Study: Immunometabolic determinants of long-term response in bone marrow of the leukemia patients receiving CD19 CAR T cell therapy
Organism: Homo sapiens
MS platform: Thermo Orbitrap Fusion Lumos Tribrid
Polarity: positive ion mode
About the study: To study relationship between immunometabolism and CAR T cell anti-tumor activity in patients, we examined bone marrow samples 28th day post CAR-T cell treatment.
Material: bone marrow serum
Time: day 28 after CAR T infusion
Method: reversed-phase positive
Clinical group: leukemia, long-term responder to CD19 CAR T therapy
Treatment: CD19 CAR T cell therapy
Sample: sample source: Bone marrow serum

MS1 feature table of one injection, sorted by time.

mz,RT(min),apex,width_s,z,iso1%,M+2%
756.687,7.45,3.6e6,5,-,-,-
1058.357,7.45,3.2e6,3,3,139,-
756.306,7.45,3.2e6,3,3,92,-
722.020,7.45,3.2e6,2,-,-,-
882.745,7.45,2.8e6,4,-,-,-
1058.893,7.45,2.8e6,3,-,-,-
794.022,7.45,2.6e6,2,-,-,-
756.545,7.45,2.5e6,3,-,-,-
934.435,7.45,2.4e6,5,-,-,-
793.971,7.45,1.7e6,4,2,137,-
794.571,7.45,1.7e6,2,-,-,-
992.463,7.46,5.9e6,3,-,-,-
835.917,7.46,5.9e6,6,-,-,-
934.377,7.46,5.9e6,4,-,-,-
882.578,7.46,5.6e6,3,-,-,-
836.127,7.46,5.5e6,3,-,-,-
934.022,7.46,5.3e6,3,-,-,-
794.221,7.46,5.2e6,3,-,-,-
934.317,7.46,5.0e6,5,-,-,-
794.371,7.46,4.7e6,3,-,-,-
756.592,7.46,4.6e6,3,-,-,-
933.906,7.46,4.4e6,2,-,-,-
794.071,7.46,4.3e6,2,-,-,-
794.421,7.46,4.0e6,2,-,-,-
933.964,7.46,4.0e6,2,-,-,-
178.288,7.46,3.9e6,4,-,-,-
1058.424,7.46,3.8e6,3,3,121,-
992.837,7.46,3.7e6,3,-,-,-
992.711,7.46,3.7e6,3,-,-,-
835.757,7.46,3.6e6,3,-,-,-
1058.625,7.46,3.6e6,2,-,-,-
1058.558,7.46,3.5e6,2,-,-,-
836.232,7.46,3.5e6,6,-,-,-
992.273,7.46,3.2e6,3,2,65,-
1134.240,7.46,3.2e6,2,-,-,-
722.111,7.46,3.2e6,4,-,-,-
1058.491,7.46,2.9e6,3,3,131,-
882.132,7.46,2.7e6,4,2,160,-
1134.170,7.46,2.5e6,3,-,-,-
722.066,7.46,2.5e6,4,-,-,-
722.202,7.46,2.2e6,4,-,-,-
722.247,7.46,2.2e6,3,-,-,-
488.343,7.46,2.1e6,6,1,26,-
1134.383,7.46,2.0e6,3,-,-,-
1058.959,7.46,1.8e6,5,-,-,-
1221.332,7.46,1.8e6,4,-,-,-
802.424,7.46,1.2e6,5,-,-,-
992.399,7.47,3.4e6,5,-,-,-
934.494,7.47,3.3e6,3,-,-,-
1134.309,7.47,1.8e6,5,-,-,-
1221.565,7.47,1.8e6,3,-,-,-
836.284,7.47,1.6e6,5,-,-,-
1221.416,7.47,1.5e6,6,-,-,-
722.156,7.47,1.4e6,6,-,-,-
884.633,7.48,1.0e6,3,-,-,-
310.202,7.49,5.9e6,2,-,-,-
532.369,7.49,2.5e6,5,1,29,-
527.204,7.50,5.7e6,3,2,63,-
439.188,7.50,2.1e6,2,-,-,-
715.943,7.51,1.1e6,2,-,-,-
1072.743,7.51,1.0e6,5,-,-,-
947.794,7.52,6.0e6,3,1,54,-
738.066,7.52,6.0e6,3,-,-,-
664.160,7.52,5.3e6,4,-,-,-
919.924,7.52,5.2e6,3,-,-,-
663.859,7.52,5.1e6,4,2,52,-
804.809,7.52,4.9e6,3,2,51,-
805.184,7.52,4.4e6,3,-,-,-
919.780,7.52,4.1e6,3,-,-,-
664.260,7.52,4.1e6,4,-,-,-
804.934,7.52,4.0e6,4,-,-,-
919.637,7.52,3.4e6,3,-,-,-
920.067,7.52,3.3e6,3,-,-,-
715.609,7.52,2.3e6,3,-,-,-
920.210,7.52,2.0e6,3,-,-,-
919.494,7.52,1.7e6,4,-,-,-
737.286,7.52,1.6e6,4,-,-,-
603.600,7.52,1.6e6,3,-,-,-
834.698,7.52,1.3e6,3,-,-,-
1072.909,7.52,1.3e6,4,-,-,-
850.079,7.52,1.3e6,4,-,-,-
603.691,7.52,1.2e6,3,-,-,-
971.516,7.52,1.1e6,4,-,-,-
838.021,7.52,1.1e6,3,-,-,-
1206.325,7.52,1.0e6,4,-,-,-
948.654,7.53,4.7e6,3,-,-,-
288.217,7.53,4.5e6,3,-,-,-
829.321,7.53,3.5e6,3,-,-,-
830.323,7.53,3.4e6,4,-,-,-
804.684,7.53,1.9e6,3,-,-,-
947.651,7.53,1.9e6,4,-,-,-
603.873,7.53,1.3e6,4,-,-,-
715.498,7.53,1.1e6,4,3,67,-
849.952,7.53,9.0e5,3,-,-,-
834.949,7.53,8.9e5,3,-,-,-
805.059,7.54,3.8e6,3,-,-,-
603.782,7.54,3.1e6,3,-,-,-
663.758,7.54,2.9e6,4,-,-,-
1047.280,7.54,2.4e6,2,1,105,-
1105.757,7.54,2.1e6,3,3,149,-
